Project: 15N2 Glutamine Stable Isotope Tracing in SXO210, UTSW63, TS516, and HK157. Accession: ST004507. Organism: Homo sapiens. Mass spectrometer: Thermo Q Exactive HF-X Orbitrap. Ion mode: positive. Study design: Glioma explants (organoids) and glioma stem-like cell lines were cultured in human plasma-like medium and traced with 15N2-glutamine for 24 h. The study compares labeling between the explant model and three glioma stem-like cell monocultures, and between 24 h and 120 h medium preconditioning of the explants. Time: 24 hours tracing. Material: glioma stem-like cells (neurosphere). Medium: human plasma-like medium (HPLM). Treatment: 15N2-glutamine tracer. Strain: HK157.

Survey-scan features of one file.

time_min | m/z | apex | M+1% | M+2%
7.22 | 242.052 | 7.8e5 | 8 | -
7.22 | 395.169 | 4.1e5 | - | -
7.24 | 100.112 | 1.2e7 | 4 | -
7.24 | 250.050 | 6.1e5 | 10 | 6
7.24 | 205.068 | 3.8e5 | 8 | -
7.30 | 113.107 | 3.5e5 | - | -
7.32 | 74.096 | 1.0e6 | - | -
7.34 | 132.077 | 1.3e6 | - | -
7.36 | 96.922 | 5.6e5 | - | -
7.38 | 74.096 | 1.2e6 | - | -
7.40 | 80.948 | 4.9e5 | - | -
7.42 | 132.066 | 4.7e6 | - | -
7.44 | 86.060 | 4.9e5 | - | -
7.46 | 90.055 | 2.1e6 | - | -
7.48 | 132.076 | 3.2e8 | 0 | -
7.48 | 74.096 | 7.0e5 | - | -
7.49 | 132.077 | 4.0e8 | 0 | -
7.49 | 258.109 | 5.3e6 | 7 | -
7.49 | 154.058 | 4.0e6 | - | -
7.49 | 280.091 | 9.0e5 | - | -
7.49 | 176.040 | 7.6e5 | - | -
7.49 | 296.064 | 5.9e5 | - | -
7.51 | 132.077 | 4.4e8 | 0 | -
7.51 | 133.080 | 1.8e7 | 5 | -
7.51 | 90.055 | 6.0e6 | - | -
7.51 | 191.125 | 5.2e6 | 4 | -
7.51 | 263.145 | 1.6e6 | - | -
7.51 | 136.048 | 1.5e6 | - | -
7.51 | 192.014 | 1.0e6 | - | -
7.51 | 190.129 | 5.1e5 | - | -
7.51 | 247.057 | 4.0e5 | - | -
7.53 | 122.081 | 1.7e7 | - | -
7.53 | 170.032 | 4.2e6 | 3 | 6
7.53 | 114.066 | 1.5e6 | - | -
7.53 | 224.845 | 4.8e5 | - | -
7.55 | 132.085 | 8.4e5 | - | -
7.57 | 132.104 | 1.7e6 | - | -
7.57 | 132.068 | 1.0e6 | - | -
7.61 | 122.081 | 4.1e7 | - | -
7.61 | 90.055 | 2.5e7 | 2 | -
7.61 | 120.065 | 1.1e7 | 3 | 1
7.61 | 102.055 | 1.1e6 | - | -
7.61 | 74.060 | 8.7e5 | - | -
7.61 | 164.029 | 5.6e5 | - | -
7.63 | 91.052 | 3.9e6 | - | -
7.63 | 104.070 | 1.3e6 | - | -
7.63 | 178.058 | 4.5e5 | - | -
7.69 | 126.022 | 2.0e6 | - | -
7.69 | 96.922 | 1.4e6 | - | -
7.69 | 110.027 | 1.2e6 | - | -
7.69 | 80.948 | 1.0e6 | - | -
7.69 | 82.945 | 3.5e5 | - | -
7.71 | 122.081 | 5.4e7 | 0 | -
7.71 | 156.077 | 1.4e7 | 3 | -
7.71 | 110.071 | 2.9e6 | 4 | -
7.71 | 104.070 | 1.6e6 | - | -
7.71 | 123.084 | 1.4e6 | 9 | -
7.71 | 112.895 | 1.4e6 | - | -
7.71 | 119.104 | 7.7e5 | - | -
7.71 | 198.097 | 6.0e5 | - | -
7.71 | 147.075 | 5.0e5 | - | -
7.72 | 110.027 | 1.3e7 | - | -
7.72 | 148.073 | 1.4e6 | - | -
7.72 | 333.085 | 4.7e5 | - | -
7.72 | 713.064 | 4.4e5 | - | -
7.74 | 130.050 | 5.7e6 | - | -
7.74 | 131.047 | 4.8e6 | - | -
7.74 | 274.091 | 5.3e5 | - | -
7.74 | 711.067 | 3.9e5 | - | -
7.74 | 302.070 | 3.7e5 | - | -
7.76 | 212.095 | 1.1e7 | 4 | 3
7.76 | 84.044 | 5.0e6 | 9 | 7
7.76 | 85.041 | 4.6e6 | 8 | -
7.76 | 231.062 | 6.2e5 | - | -
7.78 | 126.022 | 4.9e7 | 1 | 2
7.78 | 185.959 | 2.6e6 | - | -
7.78 | 169.985 | 2.6e6 | - | -
7.78 | 163.977 | 1.6e6 | - | -
7.78 | 201.933 | 1.2e6 | - | -
7.78 | 251.036 | 8.7e5 | - | -
7.78 | 316.981 | 8.2e5 | - | -
7.78 | 155.080 | 7.7e5 | - | -
7.78 | 463.977 | 4.8e5 | - | -
7.78 | 143.048 | 3.9e5 | - | -
7.78 | 141.113 | 3.5e5 | - | -
7.78 | 420.013 | 3.5e5 | - | -
7.80 | 149.070 | 7.7e7 | 3 | -
7.80 | 148.073 | 7.3e7 | 2 | 3
7.80 | 130.050 | 6.2e7 | 3 | 3
7.80 | 147.076 | 6.0e7 | - | -
7.80 | 131.047 | 6.0e7 | 3 | -
7.80 | 271.142 | 1.3e6 | - | -
7.80 | 332.955 | 1.1e6 | - | -
7.80 | 348.929 | 8.7e5 | - | -
7.80 | 479.951 | 7.1e5 | - | -
7.80 | 103.065 | 5.6e5 | - | -
7.80 | 102.068 | 4.6e5 | - | -
7.80 | 224.844 | 4.5e5 | - | -
7.80 | 441.995 | 4.1e5 | - | -
7.80 | 495.925 | 3.9e5 | - | -
7.82 | 207.121 | 5.1e5 | - | -
7.84 | 85.041 | 1.3e7 | 3 | -
7.86 | 85.041 | 1.3e7 | - | -
7.86 | 186.029 | 2.9e6 | 4 | 6
7.86 | 664.114 | 1.4e6 | 30 | 28
7.86 | 208.118 | 5.5e5 | - | -
7.86 | 131.049 | 4.5e5 | - | -
7.88 | 84.044 | 1.3e7 | - | -
7.88 | 171.052 | 6.2e6 | 3 | -
7.88 | 170.055 | 4.7e6 | 4 | 4
7.88 | 187.026 | 3.5e6 | 5 | 7
7.88 | 169.058 | 3.3e6 | 4 | 5
7.88 | 185.032 | 2.3e6 | - | -
7.88 | 193.034 | 1.5e6 | 6 | -
7.88 | 192.037 | 1.4e6 | 4 | 6
7.88 | 191.040 | 1.0e6 | - | -
7.88 | 208.010 | 1.0e6 | - | -
7.88 | 207.013 | 9.4e5 | - | -
7.88 | 148.076 | 5.2e5 | - | -
7.88 | 131.050 | 4.5e5 | - | -
7.88 | 130.053 | 4.3e5 | - | -
7.90 | 147.076 | 3.1e7 | 3 | -
7.90 | 104.107 | 2.2e6 | - | -
7.90 | 209.008 | 1.2e6 | 6 | -
7.93 | 133.060 | 1.2e6 | - | -
7.93 | 89.071 | 9.9e5 | - | -
7.95 | 84.044 | 2.6e6 | - | -
7.97 | 76.039 | 3.0e6 | - | -
7.99 | 104.107 | 4.3e6 | - | -
7.99 | 177.024 | 1.1e6 | - | -
7.99 | 192.998 | 6.9e5 | 5 | 6
8.01 | 133.061 | 6.1e6 | 2 | 3
8.01 | 155.042 | 1.5e6 | 2 | 3
8.01 | 134.057 | 6.3e5 | - | -
8.05 | 76.039 | 2.1e7 | 2 | -
8.07 | 156.076 | 2.0e6 | 5 | -
8.09 | 76.039 | 2.0e7 | 2 | -
8.11 | 184.028 | 5.2e5 | - | -
8.13 | 271.142 | 8.1e5 | 9 | -
8.13 | 243.121 | 6.9e5 | - | -
8.13 | 389.120 | 6.2e5 | - | -
8.13 | 125.000 | 4.8e5 | - | -
8.15 | 184.073 | 1.1e8 | 4 | -
8.15 | 106.050 | 1.1e7 | 2 | -
8.15 | 367.138 | 6.6e6 | 9 | -
8.15 | 206.055 | 5.3e6 | 5 | -
8.15 | 262.050 | 4.2e6 | 4 | 3
8.15 | 222.028 | 4.1e6 | 5 | 6
8.15 | 86.096 | 9.9e5 | - | -
8.15 | 513.137 | 7.7e5 | 23 | -
8.15 | 148.060 | 4.9e5 | - | -
8.15 | 427.104 | 4.0e5 | - | -
8.15 | 98.984 | 4.0e5 | - | -
8.15 | 535.119 | 3.5e5 | 34 | -
8.17 | 308.091 | 3.1e7 | 4 | 2
8.17 | 309.087 | 5.1e6 | 2 | 3
8.17 | 83.060 | 1.2e6 | - | -
8.17 | 347.043 | 1.0e6 | 36 | 10
8.17 | 216.062 | 1.0e6 | - | -
8.17 | 179.048 | 4.7e5 | - | -
8.19 | 104.107 | 1.1e7 | - | -
8.19 | 330.072 | 8.5e6 | 5 | 3
8.19 | 346.046 | 6.1e6 | 6 | 6
8.19 | 331.069 | 1.3e6 | - | -
8.19 | 89.071 | 1.2e6 | - | -
8.19 | 352.054 | 7.7e5 | - | -
8.19 | 184.119 | 7.3e5 | - | -
8.19 | 368.028 | 5.5e5 | - | -
8.19 | 88.039 | 5.4e5 | - | -
8.20 | 84.044 | 3.5e6 | - | -
8.20 | 390.009 | 4.0e5 | - | -
8.22 | 149.057 | 1.7e7 | - | -
8.22 | 130.050 | 9.0e6 | - | -
8.22 | 374.035 | 4.8e5 | - | -
8.22 | 148.093 | 4.5e5 | - | -
8.24 | 84.044 | 1.6e7 | 3 | 1
8.24 | 176.103 | 1.5e7 | 3 | -
8.24 | 102.055 | 2.7e6 | 4 | -
8.26 | 148.060 | 1.3e8 | 4 | 1
8.26 | 84.044 | 2.3e7 | 2 | 1
8.26 | 159.076 | 8.2e6 | 4 | -
8.26 | 85.041 | 7.2e6 | 3 | -
8.26 | 214.058 | 5.5e6 | 4 | 5
8.26 | 198.084 | 4.1e6 | 4 | -
8.26 | 113.070 | 7.4e5 | - | -
8.28 | 84.044 | 2.5e7 | 2 | 1
8.28 | 130.050 | 2.5e7 | 3 | 1
8.28 | 85.041 | 8.6e6 | 2 | -
8.28 | 131.047 | 6.9e6 | 3 | -
8.28 | 149.063 | 5.9e6 | 9 | 3
8.28 | 212.094 | 4.7e6 | - | -
8.28 | 250.050 | 1.9e6 | 6 | 5
8.28 | 103.052 | 1.6e6 | - | -
8.28 | 207.997 | 1.2e6 | - | -
8.28 | 170.042 | 8.0e5 | - | -
8.28 | 186.016 | 7.8e5 | - | -
8.28 | 234.076 | 5.6e5 | - | -
8.28 | 208.994 | 3.9e5 | - | -
8.30 | 148.060 | 1.1e8 | 4 | 1
8.30 | 192.024 | 1.9e6 | 5 | -
